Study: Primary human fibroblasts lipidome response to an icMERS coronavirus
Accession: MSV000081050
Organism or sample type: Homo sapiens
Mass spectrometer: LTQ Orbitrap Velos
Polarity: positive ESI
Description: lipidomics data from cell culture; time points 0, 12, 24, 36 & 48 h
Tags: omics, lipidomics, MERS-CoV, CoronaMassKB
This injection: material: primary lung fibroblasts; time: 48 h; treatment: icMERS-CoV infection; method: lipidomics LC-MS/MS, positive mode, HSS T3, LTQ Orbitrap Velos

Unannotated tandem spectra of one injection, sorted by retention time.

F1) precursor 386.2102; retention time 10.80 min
369.2507	100
368.2281	44
341.3152	25
323.3345	19
351.3304	14
326.1969	10
343.3001	10
284.8870	8
302.2151	6
327.1109	6
342.3902	6
250.1288	5
122.9068	5
336.0535	5
225.2295	4
355.1336	4
102.9978	4
270.2747	3
124.0088	3
232.1861	3
242.1783	3
348.2617	3
244.1534	3
289.0849	3
292.3077	3
358.3322	3
110.0299	3
107.0937	3
171.1038	2
333.3699	2
282.0964	2
141.0539	2
212.2655	2
300.8719	2

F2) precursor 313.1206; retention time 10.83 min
257.0664	100
295.2072	70
271.1641	39
253.2849	31
83.0755	20
205.1024	18
174.9840	17
285.1916	11
267.2214	11
277.2789	10
225.1750	9
296.2414	7
197.1266	7
183.1859	7
238.9623	7
258.1426	5
213.1245	5
281.1516	5
229.1897	4
149.0378	4
139.1173	4
278.2367	4
211.1058	4
269.0794	4
137.0595	4
191.1432	3
121.0096	3
204.2535	3
249.2983	3
231.1782	3
273.0916	3
298.1855	3
255.0221	3
91.0432	3
215.1849	3
201.0396	3

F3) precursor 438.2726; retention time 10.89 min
393.2584	100
309.2010	70
375.2485	53
338.2331	37
308.1971	31
298.2042	12
392.2560	11
128.9543	6
291.1949	4
314.9598	4
131.0610	4
322.2916	3
433.0435	3
239.8047	3
263.2254	3

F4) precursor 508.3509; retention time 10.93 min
491.3510	100
490.1063	62
431.3032	44
448.1899	33
423.1798	23
367.2304	23
463.4340	18
449.2315	15
451.2047	13
502.6080	12
421.2566	11
462.5014	11
449.8606	11
392.2973	11
473.3492	11
432.4418	10
348.0973	10
175.0915	10
132.1047	10
446.3106	9
375.0728	9
396.4763	9
289.1660	9
450.4752	9
197.1739	9
407.3072	9
321.0622	8
199.2330	8
339.1350	8
465.1565	8
247.1017	7
140.0077	7
189.0305	7
458.4449	7
241.8593	7
364.1546	7

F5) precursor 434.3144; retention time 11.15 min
102.0942	100
417.3203	89
416.3349	85
376.3376	53
389.2837	46
374.1578	44
350.3931	44
375.0326	40
322.9543	39
392.9262	37
425.6631	32
399.2619	24
390.7430	23
377.3000	21
411.2823	17
371.2713	16
388.3712	14
325.1341	14
247.1994	12
248.3095	12
403.2539	12
155.1167	11
169.2117	11
239.1442	10
321.0323	10
306.3798	10
299.1711	10
353.2111	10
287.3199	10
346.2944	9
333.1479	9
309.9477	9
211.1785	9
361.3704	8
187.0435	8
213.0841	8

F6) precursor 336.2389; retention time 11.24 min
291.1968	100
318.3376	50
319.3334	15
235.1476	10
296.0015	6
148.9035	5
195.1509	5
204.1512	5
305.2588	4
167.9558	4
141.1510	4
224.2570	4
264.3022	3
315.8208	3
243.9263	3
177.1980	3
201.0580	2
159.1113	2
247.2901	2
294.3199	2
265.2575	2
184.1532	2

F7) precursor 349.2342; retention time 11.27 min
331.2319	100
293.1567	25
321.1632	17
291.3029	16
313.2364	14
332.4099	10
275.2519	10
235.2183	9
265.1592	9
340.3147	9
199.2312	8
159.1324	7
273.0344	7
243.1842	6
318.1964	5
307.2029	4
304.2418	4
179.1083	4
124.9873	3
203.1569	3
111.0748	3
233.1737	3
211.2257	3
287.9659	3
219.0320	3
239.1849	3
261.2095	3
276.9691	2
83.0906	2
317.1308	2
149.0017	2
141.9022	2

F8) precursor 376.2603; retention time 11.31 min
358.2848	100
293.2567	62
359.2692	62
306.2915	48
302.2608	31
271.3222	25
294.3093	24
292.2618	19
341.2095	17
316.2342	14
185.1067	14
327.0814	14
234.2142	13
313.2551	13
275.2486	12
331.3397	12
334.2511	10
168.1459	10
209.1207	9
139.0902	8
123.9958	8
289.2965	7
304.3309	7
300.3134	7
317.2460	6
207.2337	6
239.2380	5
270.2485	5
332.2865	5
307.2013	5
319.2029	5
233.2556	5
155.1926	5
253.2249	5
204.1787	5
176.1700	4

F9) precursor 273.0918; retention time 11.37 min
273.0918	100
149.0600	3
255.1750	2
135.0806	2
217.1234	1
245.1539	1
215.1438	1
189.0896	1
203.1080	1
189.1284	1
175.1118	1
139.9518	1

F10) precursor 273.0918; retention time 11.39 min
217.1492	100
215.2088	90
189.1406	77
228.2610	39
199.1813	35
245.2849	34
111.0456	33
193.2080	27
231.2781	27
229.1315	26
149.0765	24
217.8721	24
151.1191	23
133.0817	23
201.1722	23
187.1269	17
120.9262	13
203.0649	11
107.0718	10
161.0577	10
236.0602	10
157.1074	10
254.0992	9
114.1032	8
241.1896	6
171.1980	6
105.0507	3

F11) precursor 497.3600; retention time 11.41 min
182.1546	100
116.0221	98
399.4417	81
441.3585	69
479.4471	50
198.1046	32
324.2412	28
422.4034	26
439.3482	16
480.4495	15
300.2373	13
437.4612	11
489.0255	11
442.4217	10
123.0580	10
312.2958	10
423.3739	10
425.1116	8
412.2078	8
416.0333	7
435.2691	7
440.3976	7
365.4115	7
395.4236	7
381.2127	6
405.4011	6
325.2059	6
367.2546	6
452.4457	5
341.2705	5
189.1171	5
221.1034	5
195.1201	5
454.8031	4
333.8903	4
289.8830	4

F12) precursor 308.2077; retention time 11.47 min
207.1136	100
224.1399	52
268.8908	8
260.1750	6
149.0603	6
245.2278	6
193.8376	6

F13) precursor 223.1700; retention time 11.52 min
205.1556	100
207.1017	49
139.1386	35
167.1553	33
165.1991	32
153.1834	30
177.0680	27
209.0176	16
149.0425	15
181.2342	12
195.2382	12
129.0875	11
137.1197	8
151.1720	8
145.0666	8
109.1049	7
127.1010	7
122.9699	7
155.0835	5
110.9980	4
147.1622	3
140.9310	3
182.0225	2
208.1137	2

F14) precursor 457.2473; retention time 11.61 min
399.3244	100
439.4485	97
397.2971	46
373.2747	27
412.4529	17
394.3619	17
367.6956	13
440.3489	11
380.4213	10
270.2889	9
411.4853	9
357.0349	9
329.1091	8
279.2300	7
422.1732	6
315.1994	6
325.2405	6
434.1425	6
416.4048	6
413.1908	6
171.0877	6
241.0995	6
337.2029	5
418.9044	5
415.3526	5
370.3893	5
413.9120	5
237.2396	5
401.3780	5
313.2994	5
441.0072	5
345.1740	4
362.1718	4
360.4327	4
379.3862	4
311.3893	4

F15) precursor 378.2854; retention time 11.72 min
333.3228	100
294.2932	88
369.0901	51
361.4331	51
315.3340	50
193.1052	47
266.3155	45
298.3229	44
308.2928	41
287.1212	37
273.1897	36
277.1893	36
269.2330	33
336.3301	33
265.2178	32
334.3281	28
300.2517	27
218.9267	26
305.2236	25
320.0544	25
207.1007	24
191.1833	22
181.1858	22
355.3830	20
317.1866	19
222.2021	18
332.1819	18
323.1014	17
319.3409	15
334.9486	15
362.1403	15
324.2826	14
293.2728	14
325.3461	14
149.0753	13
135.0131	12

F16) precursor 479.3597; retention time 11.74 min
392.3127	100
462.2435	22
461.2893	21
419.2775	11
470.3876	8
391.1789	6
397.3701	4
437.4124	4
416.1118	4
435.5249	4
471.4799	4
307.2964	4
308.1353	3
406.7050	3
273.1747	3
447.4877	3
191.2311	3
436.1837	3
327.2409	3
263.1823	3
253.3082	2
367.4053	2
328.8359	2
361.2530	2
434.4655	2
227.2495	2
355.1504	2
145.0192	2
250.8414	2
417.2487	2
445.3705	2
357.4199	2

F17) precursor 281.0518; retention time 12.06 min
263.2186	100
197.1147	11
205.1443	8
221.2307	8
223.1242	7
151.1221	6
171.0830	6
211.1487	5
239.2141	4
153.1292	4
207.1758	4
169.1313	4
175.0995	4
249.2131	4
165.1497	4
145.1743	4
163.1884	4
141.1342	4
264.2134	3
181.2257	3
149.0321	3
237.2317	3
253.2651	3
235.2872	3
209.0925	3
137.1509	2
193.1506	2
167.1448	2
105.0841	2
139.1166	2
155.0433	2

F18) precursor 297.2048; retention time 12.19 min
279.2766	100
255.3104	17
219.1726	15
261.2334	13
251.2993	12
195.2520	12
237.2147	9
281.1637	6
265.2164	6
134.9960	6
280.3004	5
126.9777	4
205.1649	4
223.2573	4
193.1825	4
181.1726	4
249.1968	4
209.1220	3
123.1594	3
183.1579	3
113.0574	3
149.1007	2
247.2592	2
213.1149	2

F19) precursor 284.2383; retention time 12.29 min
266.3346	100
256.3218	57
225.1868	33
239.1589	32
267.2400	21
248.2050	18
257.2189	14
253.2765	13
226.2835	11
238.2430	11
227.0605	11
214.0956	9
156.9604	9
242.1658	8
249.2311	8
221.0885	7
112.0892	7
125.1105	7
228.1944	7
237.2247	6
240.1181	6
83.1136	6
252.2157	5
210.1042	5
154.1088	4
268.0446	4
195.9649	4
90.0312	4
217.2735	4
137.1254	4
230.2113	3
110.9812	3
200.1217	3
171.0169	3
122.9522	3
150.9383	3

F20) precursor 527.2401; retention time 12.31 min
509.4320	100
510.4113	85
467.3094	80
482.5465	76
471.2863	60
469.5742	47
483.2278	41
427.3942	31
281.1029	27
399.4487	27
369.2808	26
439.3734	25
341.1401	24
437.5292	24
331.1656	24
431.1079	23
357.4128	21
375.9375	21
416.3045	21
432.5215	20
518.9871	19
253.2533	19
249.1335	18
492.5376	17
267.0040	17
443.3823	16
406.2678	16
283.2917	16
189.0149	16
421.2468	15
241.1872	15
383.2411	15
349.3325	14
468.6543	13
367.2921	13
495.6655	13

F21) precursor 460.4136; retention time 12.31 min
460.4134	100
348.2875	23
140.1437	21
321.2770	12
347.2928	5
209.1511	2
235.1674	1
433.0637	1

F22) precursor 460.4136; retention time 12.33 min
348.3478	100
321.2861	31
443.3389	14
140.1129	9
349.3348	9
404.2566	8
442.3534	7
347.3852	6
400.2116	5
403.2401	5
424.6886	4
322.3428	3
380.3867	3
384.4720	3
415.6503	2

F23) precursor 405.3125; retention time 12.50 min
170.0639	100
387.2185	39
169.0275	36
396.8208	14
388.2890	13
345.2121	12
347.3232	9
279.1949	5
361.2303	5
348.2872	5
377.3739	5
325.3782	5
363.0417	5
321.0445	4
349.2478	4
359.1937	4
187.0901	4
171.1022	4
292.2161	4
343.3118	4
247.1516	4
155.0744	4
237.1913	3
277.0920	3
320.1407	3
364.1035	3
368.6913	3
324.1493	3
138.0819	3
330.3643	3
373.3723	3
228.2577	3
183.9267	2
333.0686	2
307.1943	2
378.9870	2

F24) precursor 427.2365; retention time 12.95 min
269.2781	100
315.3060	39
409.4173	38
287.2146	30
185.1264	16
410.2799	13
129.0248	12
382.4447	10
342.8409	9
367.1967	7
205.9738	6
353.3492	6
383.2266	6
335.2408	6
418.3267	6
364.4125	6
391.4060	6
369.3409	6
141.1109	5
251.1046	5
392.4153	5
295.2878	5
307.2766	4
255.1647	4
408.5013	4
305.3707	4
125.0880	4
193.0106	3
165.0727	3
388.9667	3
355.6856	3
111.0305	3
296.7669	3
213.1210	3
291.2741	3
303.3166	3

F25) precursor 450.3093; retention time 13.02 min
392.2814	100
433.4029	36
432.3893	22
370.3388	11
394.1907	10
393.3213	9
342.6979	8
442.2080	5
376.4590	5
177.2032	4
233.1845	4
434.1720	4
408.7547	4
390.2248	4
377.2638	4
405.2397	4
207.1146	4
406.3105	4
225.1326	4
420.2792	3
256.0970	3
414.4013	3
387.2531	3
365.3627	3
412.9656	3
310.2865	3
421.3385	2
316.2694	2
308.1988	2
309.3069	2
296.1792	2
431.2115	2
424.8472	2
415.4468	2
326.2295	2
199.0785	2

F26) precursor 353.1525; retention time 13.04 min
335.2701	100
295.3213	31
336.3598	30
297.2063	24
279.3170	21
293.1441	20
317.3099	16
270.2687	15
233.1894	14
231.2247	10
309.2141	10
271.2559	10
137.1059	10
291.2567	10
296.0606	9
261.3166	9
221.2756	9
255.2675	8
267.2983	7
197.1376	7
269.2146	6
138.0611	6
307.3328	5
139.9309	5
268.2058	5
284.1194	4
181.1073	4
227.2115	4
207.1183	4
139.0587	4
189.2357	3
217.1417	3
325.1781	3
168.1625	3
106.0714	3
166.1931	3

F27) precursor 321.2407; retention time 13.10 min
303.1933	100
203.0948	75
243.1192	59
118.9388	43
139.0366	23
275.2447	17
263.2192	15
156.1026	12
233.1303	11
279.1695	11
221.1174	9
285.2657	8
304.1899	7
261.1414	6
219.1516	6
181.1513	6
293.1601	6
123.0881	5
195.1655	5
171.0871	5
257.1157	5
209.0883	4
201.1728	4
277.2302	4
163.1131	4
151.1801	4
205.2137	4
223.2160	4
165.1029	4
193.1789	4
104.9590	3
248.1571	3
189.0343	3
244.1562	3
237.0475	3
291.1786	3

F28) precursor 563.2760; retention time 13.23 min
503.1280	100
505.4232	67
339.3608	66
545.7487	58
479.1005	55
519.1972	49
545.0452	46
475.3307	41
534.3889	37
501.3383	36
327.2951	34
442.1414	30
457.4873	27
390.3111	26
490.3864	26
537.5329	23
527.2103	23
295.2448	23
531.4420	23
450.3658	22
414.4374	22
449.4356	22
554.3611	20
289.2673	20
535.4679	20
477.0702	20
546.5779	19
371.1348	19
150.0491	19
381.2680	19
489.4611	18
476.4625	18
461.3836	18
419.3669	18
276.0287	17
410.3745	17

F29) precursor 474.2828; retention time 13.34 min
457.3277	100
170.0284	11
288.2295	8
123.1382	4
125.0649	2
199.1375	2

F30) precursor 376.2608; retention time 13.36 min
358.3014	100
359.3258	72
332.2432	55
302.2397	47
316.2533	43
341.2567	41
278.2079	25
335.1509	17
317.0654	16
242.2663	14
177.9143	14
246.1779	13
349.2445	13
194.9857	13
135.9699	12
346.3183	12
264.1669	12
203.1580	12
340.1976	12
217.0595	12
334.2704	11
331.2361	11
292.2177	11
320.0555	11
293.2076	11
235.2233	11
285.0191	10
318.1597	10
173.0697	10
308.8763	9
254.2216	8
140.1542	8
348.4282	8
232.2928	8
233.2064	8
164.0537	8
